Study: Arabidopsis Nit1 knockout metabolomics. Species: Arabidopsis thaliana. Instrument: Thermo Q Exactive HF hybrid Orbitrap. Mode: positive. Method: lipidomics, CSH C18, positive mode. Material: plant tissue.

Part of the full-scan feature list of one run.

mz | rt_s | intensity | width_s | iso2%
311.2584 | 327 | 2.1e6 | 3 | -
801.6280 | 327 | 1.3e6 | 4 | -
193.1450 | 327 | 9.0e5 | 4 | -
755.5686 | 327 | 5.7e5 | 3 | -
304.2124 | 327 | 5.0e5 | 7 | -
337.2740 | 328 | 5.0e6 | 4 | -
508.5459 | 328 | 5.2e5 | 4 | -
800.6247 | 328 | 2.9e6 | 4 | -
593.5148 | 328 | 2.8e6 | 4 | -
263.2372 | 328 | 6.3e5 | 2 | -
193.1506 | 328 | 5.5e5 | 3 | -
793.5235 | 329 | 9.6e5 | 4 | -
756.5542 | 329 | 1.9e6 | 3 | -
814.6034 | 329 | 1.3e6 | 3 | -
477.4464 | 329 | 1.2e6 | 2 | -
854.5912 | 329 | 1.0e6 | 5 | -
830.6676 | 329 | 5.3e5 | 2 | -
494.4726 | 329 | 5.2e5 | 3 | -
748.6606 | 329 | 5.1e5 | 3 | -
556.5309 | 331 | 3.1e6 | 4 | 8
578.5128 | 331 | 5.5e5 | 3 | -
619.5304 | 332 | 8.0e5 | 4 | -
601.5189 | 332 | 5.8e5 | 4 | -
692.5232 | 332 | 5.4e5 | 3 | -
929.5051 | 333 | 2.3e6 | 3 | 38
594.5102 | 333 | 2.0e6 | 3 | 9
840.6569 | 333 | 9.9e5 | 2 | 21
826.6401 | 333 | 5.0e5 | 3 | -
552.4332 | 333 | 1.7e6 | 3 | 15
478.3900 | 333 | 5.9e5 | 7 | -
658.5406 | 333 | 5.5e5 | 2 | 16
123.6391 | 333 | 5.3e5 | 3 | -
810.6255 | 333 | 5.1e5 | 2 | -
413.2669 | 333 | 5.0e5 | 6 | -
740.5476 | 333 | 5.5e6 | 3 | 13
905.5803 | 333 | 4.3e6 | 4 | 20
214.0803 | 334 | 1.3e6 | 8 | -
214.1021 | 334 | 1.3e6 | 26 | -
216.0948 | 334 | 9.8e5 | 34 | -
809.0849 | 335 | 1.7e6 | 4 | -
876.5722 | 335 | 6.2e5 | 5 | -
799.0963 | 335 | 5.7e5 | 2 | -
196.6469 | 336 | 4.7e6 | 4 | -
196.6527 | 336 | 3.0e6 | 4 | -
817.5791 | 336 | 2.3e6 | 4 | -
196.8975 | 336 | 2.3e6 | 4 | -
797.5918 | 336 | 2.1e6 | 3 | -
196.9034 | 336 | 1.5e6 | 4 | -
184.0736 | 336 | 5.9e5 | 4 | -
824.5562 | 336 | 5.9e5 | 4 | -
814.2532 | 336 | 5.8e5 | 3 | -
341.3056 | 336 | 8.7e5 | 4 | -
787.5365 | 336 | 8.6e5 | 2 | -
816.5758 | 337 | 4.6e6 | 4 | -
603.5356 | 337 | 5.4e5 | 3 | -
902.6488 | 337 | 2.8e6 | 3 | 22
680.5990 | 337 | 1.9e6 | 5 | -
740.5195 | 337 | 1.7e6 | 3 | -
834.6001 | 337 | 1.1e6 | 3 | -
337.2741 | 337 | 8.5e5 | 4 | -
838.5582 | 337 | 6.6e5 | 7 | -
209.0810 | 337 | 6.4e5 | 2 | -
834.2209 | 337 | 6.0e5 | 3 | -
824.6260 | 337 | 5.9e5 | 2 | -
214.1013 | 338 | 1.1e6 | 5 | -
233.1124 | 338 | 6.3e5 | 41 | -
765.5505 | 339 | 5.9e5 | 3 | -
619.5302 | 339 | 1.5e6 | 4 | -
765.6186 | 339 | 6.0e5 | 4 | -
998.2905 | 339 | 5.1e5 | 3 | 84
826.6399 | 340 | 6.4e5 | 4 | -
611.5560 | 341 | 4.7e6 | 4 | 12
629.5667 | 341 | 4.3e6 | 3 | 13
805.6118 | 341 | 2.5e6 | 4 | 19
669.5592 | 341 | 2.5e6 | 3 | 13
664.6038 | 341 | 2.4e6 | 4 | 12
414.3735 | 341 | 2.3e6 | 3 | -
692.6361 | 341 | 9.2e5 | 4 | -
350.2547 | 341 | 7.8e5 | 44 | -
828.6883 | 341 | 7.6e5 | 4 | -
242.1209 | 341 | 7.2e5 | 43 | -
656.5834 | 341 | 5.9e5 | 3 | -
819.5400 | 341 | 5.8e5 | 4 | 22
325.2210 | 341 | 5.2e5 | 15 | -
247.1669 | 341 | 5.2e5 | 58 | -
366.2644 | 341 | 1.3e6 | 17 | -
622.5417 | 341 | 7.0e5 | 3 | -
436.3427 | 341 | 6.4e5 | 15 | -
685.5560 | 341 | 5.4e5 | 3 | -
929.6172 | 342 | 6.7e5 | 4 | -
301.1413 | 343 | 3.1e6 | 8 | -
413.2666 | 343 | 8.1e5 | 7 | -
891.5282 | 343 | 4.5e6 | 3 | 36
829.5815 | 343 | 2.3e6 | 3 | 16
824.6259 | 343 | 1.0e6 | 4 | -
905.5803 | 343 | 9.8e5 | 3 | 25
627.5513 | 343 | 7.6e5 | 6 | -
550.4479 | 343 | 5.5e5 | 3 | -
913.5101 | 343 | 5.4e5 | 3 | -
812.6929 | 344 | 3.4e6 | 5 | 23
